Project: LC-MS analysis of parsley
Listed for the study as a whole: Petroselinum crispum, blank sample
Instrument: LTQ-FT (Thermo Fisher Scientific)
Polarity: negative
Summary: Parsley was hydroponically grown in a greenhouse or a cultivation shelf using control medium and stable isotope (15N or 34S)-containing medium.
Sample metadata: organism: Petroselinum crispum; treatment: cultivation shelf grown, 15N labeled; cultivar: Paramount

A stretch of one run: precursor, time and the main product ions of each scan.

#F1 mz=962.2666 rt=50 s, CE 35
+++ (over 25%) at m/z 856.6334.

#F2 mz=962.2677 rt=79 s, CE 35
+++ (over 25%) at m/z 871.6802.

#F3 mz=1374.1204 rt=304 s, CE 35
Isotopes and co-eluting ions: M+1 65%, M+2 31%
+++ (over 25%) at m/z 1075.1128, 1283.0776, 1351.2600.
++ (5 to 25%) at m/z 1139.5244, 1229.0188.

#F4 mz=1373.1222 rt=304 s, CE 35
+++ (over 25%) at m/z 1208.8302.

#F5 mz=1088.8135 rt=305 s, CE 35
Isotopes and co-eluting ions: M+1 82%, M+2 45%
+++ (over 25%) at m/z 593.5570, 999.4381, 1057.6965, 1072.9912.
++ (5 to 25%) at m/z 1042.4374.

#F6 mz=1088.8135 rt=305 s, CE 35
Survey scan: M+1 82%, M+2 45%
+++ (over 25%) at m/z 758.6869.

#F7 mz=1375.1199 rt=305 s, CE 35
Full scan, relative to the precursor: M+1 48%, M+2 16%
+++ (over 25%) at m/z 1228.3958.

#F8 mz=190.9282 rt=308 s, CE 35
+++ (over 25%) at m/z 146.8985.

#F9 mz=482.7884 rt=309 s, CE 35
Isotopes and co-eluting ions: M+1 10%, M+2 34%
+++ (over 25%) at m/z 336.8046, 436.7750, 473.9577.
++ (5 to 25%) at m/z 190.9191, 332.8878, 420.9978, 437.4161, 446.4108, 452.0078, 461.2657.
+ (up to 5%) at m/z 338.9902, 389.9907, 465.1152.

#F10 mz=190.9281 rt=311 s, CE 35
+++ (over 25%) at m/z 146.8529.

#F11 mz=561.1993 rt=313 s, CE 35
+++ (over 25%) at m/z 470.7223, 514.7065, 539.5684, 543.7066.
++ (5 to 25%) at m/z 413.9590, 414.9425, 454.9523, 455.7280, 472.1243, 505.0544, 513.6891, 516.5377, 528.7602, 542.8515.

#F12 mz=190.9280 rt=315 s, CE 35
+++ (over 25%) at m/z 146.8780.

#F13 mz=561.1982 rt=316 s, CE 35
+++ (over 25%) at m/z 455.5166, 470.5573, 495.7944, 514.9522, 545.7675, 553.0274.
++ (5 to 25%) at m/z 368.9266, 414.7504, 472.9490, 492.7136, 498.9334, 516.5976, 537.5856, 539.7231, 542.9899.

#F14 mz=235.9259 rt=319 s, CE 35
+++ (over 25%) at m/z 145.9075.

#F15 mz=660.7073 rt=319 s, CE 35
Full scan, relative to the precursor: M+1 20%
+++ (over 25%) at m/z 352.9508, 651.0138.
++ (5 to 25%) at m/z 218.9186, 483.9828, 512.8553, 570.6298, 614.8388, 617.6795, 623.3839, 628.2699, 637.4077, 638.2706, 646.0810.
+ (up to 5%) at m/z 325.9639.

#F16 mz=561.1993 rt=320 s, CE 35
+++ (over 25%) at m/z 514.8747, 515.7504, 516.9505, 537.9660, 543.0104.
++ (5 to 25%) at m/z 260.7687, 347.0880, 392.8633, 415.8674, 424.8262, 472.9991, 473.8249, 498.8405, 517.7599, 533.6122, 543.6917, 546.2598.

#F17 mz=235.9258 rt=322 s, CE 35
+++ (over 25%) at m/z 145.9176.

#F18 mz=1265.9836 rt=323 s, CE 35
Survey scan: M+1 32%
+++ (over 25%) at m/z 1106.1881.
++ (5 to 25%) at m/z 1219.7668.

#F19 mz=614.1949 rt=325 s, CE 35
+++ (over 25%) at m/z 468.8757, 519.3264, 523.9857, 552.6810, 555.6977, 561.7119, 567.9069, 569.9173, 570.7260, 581.7693, 591.1142, 592.2043, 595.5722.
++ (5 to 25%) at m/z 306.9282, 363.0165, 524.7785, 527.6888, 568.8054, 596.9536.

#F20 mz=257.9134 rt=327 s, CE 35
+++ (over 25%) at m/z 211.0678, 213.9782, 239.9130.
++ (5 to 25%) at m/z 169.9950, 212.0010, 212.9427.
+ (up to 5%) at m/z 222.1097.

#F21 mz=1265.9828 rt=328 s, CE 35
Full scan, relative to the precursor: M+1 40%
+++ (over 25%) at m/z 1105.9521, 1174.9800.

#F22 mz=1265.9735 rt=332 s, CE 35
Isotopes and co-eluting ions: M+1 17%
+++ (over 25%) at m/z 1105.8354, 1246.9216.
++ (5 to 25%) at m/z 1181.4503.

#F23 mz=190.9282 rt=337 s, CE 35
+++ (over 25%) at m/z 146.8248.

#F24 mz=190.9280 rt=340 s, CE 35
+++ (over 25%) at m/z 146.8932.

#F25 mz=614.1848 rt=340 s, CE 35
+++ (over 25%) at m/z 442.1587, 525.7574, 545.7419, 567.7757, 569.8898, 604.7315.
++ (5 to 25%) at m/z 469.8510, 524.9297, 547.1285, 568.7824, 570.7890, 581.8657, 596.1711.
+ (up to 5%) at m/z 527.0493.

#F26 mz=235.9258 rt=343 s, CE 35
+++ (over 25%) at m/z 145.8218.

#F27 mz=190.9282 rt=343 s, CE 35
+++ (over 25%) at m/z 146.8456.

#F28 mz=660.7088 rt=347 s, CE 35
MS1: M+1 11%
+++ (over 25%) at m/z 352.9223.
++ (5 to 25%) at m/z 218.8705, 260.7263, 263.0994, 309.1768, 570.7538, 589.2908, 614.9445, 618.7869, 637.0886.
+ (up to 5%) at m/z 614.0602, 628.3915.

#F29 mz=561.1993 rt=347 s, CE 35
+++ (over 25%) at m/z 471.0008, 519.7598, 537.6663.
++ (5 to 25%) at m/z 314.0698, 416.0423, 486.9655, 514.7684, 516.9247, 530.7301, 539.0024, 543.3671, 545.7637.
+ (up to 5%) at m/z 517.6086.

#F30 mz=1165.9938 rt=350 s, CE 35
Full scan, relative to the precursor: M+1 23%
+++ (over 25%) at m/z 906.1976, 1006.0232.
++ (5 to 25%) at m/z 1128.9540.

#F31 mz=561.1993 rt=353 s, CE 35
+++ (over 25%) at m/z 414.9391, 471.0229, 486.9465, 491.9290, 515.1501, 527.4207, 531.7632, 539.3148, 551.7833.
++ (5 to 25%) at m/z 410.8080, 473.0666, 542.8408, 543.7075.

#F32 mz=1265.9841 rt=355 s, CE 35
+++ (over 25%) at m/z 1005.7725, 1106.0389, 1234.1823.

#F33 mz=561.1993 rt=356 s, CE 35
+++ (over 25%) at m/z 326.6559, 415.0642, 470.9864, 472.8868, 514.9239, 517.8881, 530.5649, 542.9910, 543.8738, 546.6172.
++ (5 to 25%) at m/z 430.6561.

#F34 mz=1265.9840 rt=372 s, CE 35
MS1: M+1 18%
+++ (over 25%) at m/z 1105.7518, 1106.4583.
++ (5 to 25%) at m/z 1224.4315.

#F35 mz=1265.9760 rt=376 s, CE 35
+++ (over 25%) at m/z 1006.1733, 1106.1930.
++ (5 to 25%) at m/z 1053.9719.

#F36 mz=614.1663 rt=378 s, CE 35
+++ (over 25%) at m/z 524.1472, 526.0472, 534.1726, 567.7725, 569.8953, 595.1267, 606.3110.
++ (5 to 25%) at m/z 604.5793.

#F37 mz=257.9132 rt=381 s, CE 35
+++ (over 25%) at m/z 211.9817, 240.0029.
++ (5 to 25%) at m/z 211.1463, 213.1466, 213.9158, 215.0666, 229.9258.

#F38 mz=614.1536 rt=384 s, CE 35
+++ (over 25%) at m/z 467.1556, 467.9916, 494.8768, 523.8587, 525.3021, 526.4938, 529.7594, 545.8290, 568.0472, 570.0779, 586.0092, 588.4636, 596.0895, 596.7599.
++ (5 to 25%) at m/z 384.9786, 528.4917, 539.5645, 591.0827, 607.1583.

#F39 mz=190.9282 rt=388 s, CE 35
+++ (over 25%) at m/z 146.9167.

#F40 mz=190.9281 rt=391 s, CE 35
+++ (over 25%) at m/z 146.8326.
